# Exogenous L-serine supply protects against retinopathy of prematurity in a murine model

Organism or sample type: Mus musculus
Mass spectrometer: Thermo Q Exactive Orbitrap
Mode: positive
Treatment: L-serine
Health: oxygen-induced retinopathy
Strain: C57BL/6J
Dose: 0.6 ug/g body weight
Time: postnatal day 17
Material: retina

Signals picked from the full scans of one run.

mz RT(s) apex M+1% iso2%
205.120 572 1.1e6 - -
247.057 572 6.8e5 - -
118.086 573 1.5e8 0 -
119.089 573 8.2e6 2 -
204.070 573 2.3e6 10 -
269.039 573 2.9e5 - -
118.063 576 1.5e6 6 -
118.109 576 1.2e6 - -
148.096 576 5.7e5 10 -
118.062 577 4.7e5 - -
138.083 581 3.4e5 17 -
138.024 583 3.4e5 17 -
138.025 584 7.0e5 7 -
248.148 586 9.9e6 10 1
94.065 586 3.7e5 7 -
138.054 587 7.9e7 8 -
282.118 589 4.3e6 9 -
150.077 589 8.2e5 5 -
72.081 590 1.5e7 0 -
124.100 590 4.2e6 - -
77.092 590 3.2e6 - -
73.085 590 7.0e5 - -
182.080 594 2.0e7 10 1
136.075 594 8.2e6 7 5
91.055 594 2.1e6 5 -
118.065 594 6.7e5 - -
156.074 594 2.9e5 - -
121.065 594 2.5e5 7 17
259.091 594 2.5e5 9 -
165.054 596 6.1e6 7 -
192.108 596 5.4e6 - -
123.044 596 3.9e6 6 -
119.049 596 2.3e6 6 -
145.099 596 2.0e6 - -
147.044 596 1.9e6 7 -
174.084 596 1.3e6 - -
95.049 596 9.9e5 4 -
130.067 596 7.4e5 - -
127.076 596 4.5e5 - -
191.104 596 3.3e5 - -
98.078 596 3.0e5 - -
245.160 601 9.6e5 9 -
144.982 602 5.8e6 3 46
173.091 602 7.0e5 7 -
233.914 602 6.0e5 5 79
220.024 602 3.7e5 6 4
198.042 604 1.5e6 4 4
152.037 604 5.6e5 - -
177.039 604 4.3e5 - -
95.013 604 3.9e5 - -
148.060 605 7.0e5 4 2
102.055 605 3.0e5 - -
274.091 606 2.8e5 14 -
130.086 608 2.6e7 7 -
84.081 608 6.5e6 6 -
314.083 608 3.5e5 11 -
268.103 610 4.5e5 11 -
348.069 612 6.3e6 9 1
136.061 612 7.5e5 4 -
426.046 612 3.4e5 12 3
370.051 612 2.6e5 9 -
104.071 613 1.2e7 0 -
105.074 613 5.0e5 8 -
249.053 615 5.1e5 8 4
130.050 618 1.2e6 4 -
190.070 618 8.5e5 7 -
212.052 618 7.6e5 6 -
84.045 618 3.7e5 - -
192.032 621 1.5e6 5 3
146.027 621 7.1e5 4 3
189.086 622 2.5e5 7 -
385.127 624 1.8e6 11 3
158.092 628 8.0e5 4 -
74.097 629 1.9e6 3 -
168.068 629 7.4e5 4 -
176.055 631 1.3e7 6 1
134.044 631 8.1e6 4 1
198.036 631 7.7e6 6 1
158.044 631 5.8e6 5 1
88.040 631 3.1e6 3 -
130.050 631 1.4e6 3 -
116.034 631 6.6e5 3 1
74.024 631 3.4e5 - -
214.010 631 3.2e5 6 5
70.029 631 2.6e5 - -
189.123 632 1.4e6 6 1
384.114 632 7.8e5 8 -
161.092 634 3.0e5 6 -
204.086 639 3.7e5 9 -
116.093 640 5.1e5 - -
608.087 643 5.6e5 22 5
116.047 644 9.6e5 6 -
116.070 647 1.4e8 0 -
122.084 647 2.3e7 - -
70.066 647 1.9e7 0 -
117.074 647 7.8e6 2 -
75.076 647 2.9e6 - -
71.069 647 9.6e5 - -
121.081 647 7.5e5 - -
116.048 649 1.3e6 6 -
116.094 649 6.2e5 10 -
116.093 653 5.7e5 - -
330.072 653 2.7e5 12 5
146.081 655 1.3e6 5 -
116.049 655 3.4e5 - -
166.053 656 1.3e6 3 4
170.092 656 1.0e6 6 -
124.087 656 4.7e5 - -
308.090 657 5.3e6 9 3
664.115 657 2.0e6 21 4
332.560 657 2.0e6 - -
333.062 657 3.8e5 - -
104.071 660 1.0e6 3 -
160.096 660 4.9e5 6 -
132.065 660 3.7e5 3 -
123.055 662 1.2e6 5 -
168.068 662 4.7e5 - -
165.021 662 4.3e5 - -
175.107 665 3.9e6 7 1
130.086 666 6.9e5 5 -
325.042 666 3.7e5 7 -
143.081 667 9.5e6 6 -
263.073 669 3.0e5 7 -
219.097 670 1.7e6 7 1
176.127 670 2.5e5 - -
148.004 674 2.6e5 - -
125.996 675 1.5e6 - -
108.011 677 2.3e6 - -
129.066 677 1.3e6 5 -
253.031 677 1.0e6 - -
143.048 677 4.6e5 - -
85.029 679 2.5e5 - -
148.060 681 8.4e7 5 -
130.050 681 2.7e7 5 -
84.045 681 2.2e7 4 -
126.047 681 1.4e6 2 6
154.074 681 8.4e5 - -
273.074 681 7.3e5 - -
773.132 681 4.9e5 - -
190.107 681 3.4e5 - -
89.055 681 2.6e5 - -
148.092 682 7.6e5 5 -
148.027 682 6.3e5 7 -
98.984 682 4.9e5 - -
252.039 682 4.7e5 - -
149.057 682 2.5e5 - -
173.020 684 2.6e5 - -
84.059 684 2.6e5 - -
126.022 685 1.5e8 0 5
376.050 685 1.8e6 6 14
148.093 685 6.5e5 6 -
127.019 685 4.7e5 - -
251.036 686 1.3e7 - -
102.055 686 5.7e6 3 -
501.064 686 3.5e6 8 18
127.025 686 3.4e6 - -
626.079 686 1.9e6 13 20
523.103 686 1.7e6 11 11
648.118 686 7.4e5 14 -
150.064 686 6.1e5 5 -
751.093 686 5.3e5 22 26
259.058 686 4.6e5 6 -
876.108 686 3.5e5 29 31
74.024 686 2.7e5 - -
125.996 687 1.5e6 3 5
127.021 687 1.1e6 - -
148.027 687 7.1e5 - -
509.088 687 4.1e5 - -
191.102 690 7.6e5 8 -
175.071 690 3.6e5 - -
247.139 690 2.6e5 - -
126.048 691 5.4e5 - -
134.044 692 7.1e6 3 1
74.024 692 4.2e5 - -
120.065 693 1.1e7 4 -
212.042 693 4.0e6 4 -
74.061 693 2.9e6 2 -
88.040 693 1.2e6 - -
125.076 693 1.0e6 - -
116.034 693 3.3e5 - -
78.068 693 3.1e5 - -
170.092 695 3.0e6 5 -
125.996 695 8.6e5 - -
132.076 695 5.3e5 6 13
122.081 696 4.9e5 - -
137.045 696 3.5e5 - -
405.008 696 2.9e5 12 -
90.055 699 3.5e6 2 -
104.071 700 4.5e6 3 -
126.048 700 2.8e5 - -
86.060 701 2.6e6 3 -
235.912 701 2.8e5 - -
132.065 703 2.2e7 5 -
76.076 703 7.7e5 - -
114.055 703 2.7e5 - -
162.148 704 3.1e6 - -
144.065 707 1.1e6 - -
162.112 708 7.4e8 8 1
102.092 708 4.4e6 5 -
163.109 708 2.2e6 11 -
103.039 708 1.1e6 - -
74.061 708 3.4e5 - -
161.999 710 3.4e5 - -
161.962 710 3.4e5 - -
162.152 710 2.8e5 - -
161.967 710 2.5e5 - -
146.117 711 9.6e6 7 -
162.074 711 6.0e6 8 -
85.029 711 3.6e5 - -
186.105 711 3.3e5 - -
245.112 711 2.6e5 - -
162.149 712 4.8e6 7 -
230.095 714 1.5e6 11 -
87.044 714 9.9e5 - -
261.144 714 4.4e5 - -
276.118 715 8.9e6 8 -
205.081 715 4.5e6 6 -
156.076 715 3.9e5 - -
168.076 715 2.6e5 - -
94.062 717 3.1e5 - -
298.100 717 2.5e5 - -
231.144 718 3.8e5 - -
162.074 719 1.1e6 - -
90.071 719 2.5e5 - -
132.048 720 9.0e6 4 -
132.103 720 7.2e6 - -
231.169 720 2.7e5 - -
72.056 722 5.5e5 - -
132.186 722 4.3e5 - -
132.131 722 3.8e5 - -
115.069 722 3.2e5 - -
132.058 722 2.8e5 - -
90.055 723 2.3e7 3 -
154.058 723 3.1e5 - -
132.076 725 9.5e8 5 -
215.140 725 6.6e5 - -
131.655 725 5.8e5 - -
87.079 725 5.4e5 - -
132.499 725 5.3e5 - -
72.056 725 4.2e5 - -
84.682 725 2.5e5 - -
133.073 726 1.0e7 - -
114.066 726 8.9e6 - -
263.145 726 7.9e6 9 -
235.024 726 2.7e5 - -
78.358 726 2.6e5 - -
115.050 727 3.5e5 - -
132.049 728 7.4e6 5 -
87.056 728 3.1e5 - -
87.079 730 4.5e5 - -
134.077 730 3.3e5 - -
133.060 731 5.3e5 - -
169.058 731 4.7e5 - -
130.023 731 3.2e5 - -
132.104 732 5.2e6 - -
229.154 732 8.7e5 - -
148.073 732 3.0e5 - -
147.076 734 5.0e7 6 -
130.050 734 3.7e7 4 -
84.045 734 1.2e7 4 -
101.071 734 5.5e5 - -
132.103 736 2.3e6 - -
235.912 736 3.6e5 - -
168.043 738 1.0e6 - -
110.027 739 4.7e6 2 4
233.914 739 3.6e5 - -
92.017 739 2.9e5 - -
144.101 739 2.5e5 - -
129.066 740 1.1e7 4 -
217.129 740 4.9e6 6 -
83.061 740 1.9e6 4 -
241.154 740 1.3e6 13 -
114.091 742 3.4e5 - -
132.049 743 1.6e6 - -
489.113 744 1.6e6 13 2
132.104 745 1.3e6 - -
112.051 745 4.8e5 5 -
245.060 745 2.9e5 - -
305.097 749 9.2e6 9 1
148.060 749 5.8e6 4 1
132.104 749 1.2e6 - -
350.155 749 1.0e6 16 -
132.050 749 1.0e6 - -
327.079 749 4.4e5 12 -
287.086 749 3.0e5 12 -
118.086 751 7.2e6 5 -
100.076 751 1.5e6 4 -
87.044 751 4.1e5 - -
125.000 752 4.8e5 - -
259.106 754 3.0e5 - -
98.984 754 2.9e5 - -
258.109 755 1.2e8 9 1
104.107 755 5.4e6 4 -
184.073 755 1.4e6 5 -
336.086 756 3.5e5 - -
176.102 758 4.6e6 5 1
364.064 758 3.2e6 8 1
258.183 758 6.8e5 8 -
114.091 758 3.7e5 - -
168.068 758 3.3e5 - -
146.117 759 3.2e7 7 -
152.056 759 1.1e6 4 -
106.050 760 4.3e6 2 1
88.040 760 4.4e5 - -
110.071 762 4.8e6 4 -
118.079 762 1.6e6 - -
276.191 762 1.0e6 11 -
156.076 763 1.3e7 6 -
76.040 763 9.3e6 2 -
165.087 763 5.1e6 - -
126.022 763 3.5e6 - -
132.104 763 8.3e5 - -
132.049 763 7.4e5 - -
83.061 763 6.0e5 - -
176.127 764 4.3e5 8 -
118.086 766 3.4e5 - -
146.092 767 3.8e7 0 -
147.095 767 2.1e6 1 -
86.060 767 9.8e5 3 -
128.082 767 5.1e5 - -
147.089 767 3.3e5 - -
261.036 767 3.2e5 - -
189.123 768 8.3e5 8 -
277.102 770 9.9e6 10 1
146.060 770 2.8e5 6 -
118.061 771 1.7e7 3 -
447.066 771 4.7e5 10 -
324.058 771 3.6e5 7 -
112.051 771 3.5e5 - -
216.062 774 2.0e6 4 1
152.048 774 1.6e6 2 4
160.108 777 1.8e6 5 -
160.133 780 4.3e7 9 -
168.068 780 3.5e5 - -
165.021 780 3.5e5 6 -
122.081 781 3.4e5 - -
229.117 781 3.0e5 10 -
160.170 782 3.2e5 9 -
142.026 785 6.7e6 1 1
283.044 785 9.8e5 3 -
176.102 787 7.0e6 5 1
159.076 787 6.3e6 4 -
113.071 787 6.5e5 4 -
160.096 787 2.8e5 - -
104.051 788 7.9e5 - -
86.046 789 3.4e5 - -
79.042 792 6.9e5 7 -
104.071 793 1.3e8 0 -
87.044 793 4.9e7 5 -
86.060 793 4.5e7 0 -
105.074 793 5.8e6 2 -
69.034 793 5.8e6 4 -
68.050 793 1.3e6 4 -
80.050 793 1.2e6 6 -
104.090 796 1.3e6 5 -
104.052 796 5.6e5 - -
86.075 796 4.3e5 - -
87.059 798 3.7e5 - -
104.090 800 5.3e5 - -
427.094 800 4.1e5 12 8
175.082 805 3.0e5 6 -
104.090 805 2.7e5 - -
291.129 806 8.9e5 8 -
184.117 810 7.5e5 - -
427.105 813 4.6e5 10 -
367.138 815 6.4e6 - -
184.027 816 1.1e6 - -
104.107 817 5.8e5 7 -
613.158 819 4.2e6 20 6
307.082 819 3.5e6 2 -
86.097 819 1.5e6 5 -
184.073 820 1.7e8 6 1
262.050 820 5.0e6 4 3
125.000 820 2.1e6 3 1
98.984 820 1.1e6 - -
307.584 820 6.1e5 - -
185.070 820 4.8e5 - -
286.086 822 5.2e5 9 5
184.027 823 1.5e6 5 -
184.116 823 8.0e5 7 -
368.141 825 4.7e5 20 -
227.113 827 1.8e6 7 -
184.118 828 9.9e5 - -
206.054 832 7.0e5 5 -
184.028 836 4.7e5 - -
399.143 845 6.5e5 15 4
114.091 845 4.6e5 - -
114.091 879 4.1e5 - -
464.080 890 4.7e5 12 2
122.081 912 4.9e5 - -
304.161 931 2.8e5 10 -
344.058 935 9.3e6 12 2
360.031 935 2.5e6 10 6
665.126 935 1.6e6 22 6
114.091 935 4.1e5 - -
322.076 937 1.3e7 12 2
367.133 937 2.5e6 12 2
304.065 937 1.7e6 9 2
194.044 937 8.2e5 8 -
276.070 937 7.0e5 10 -
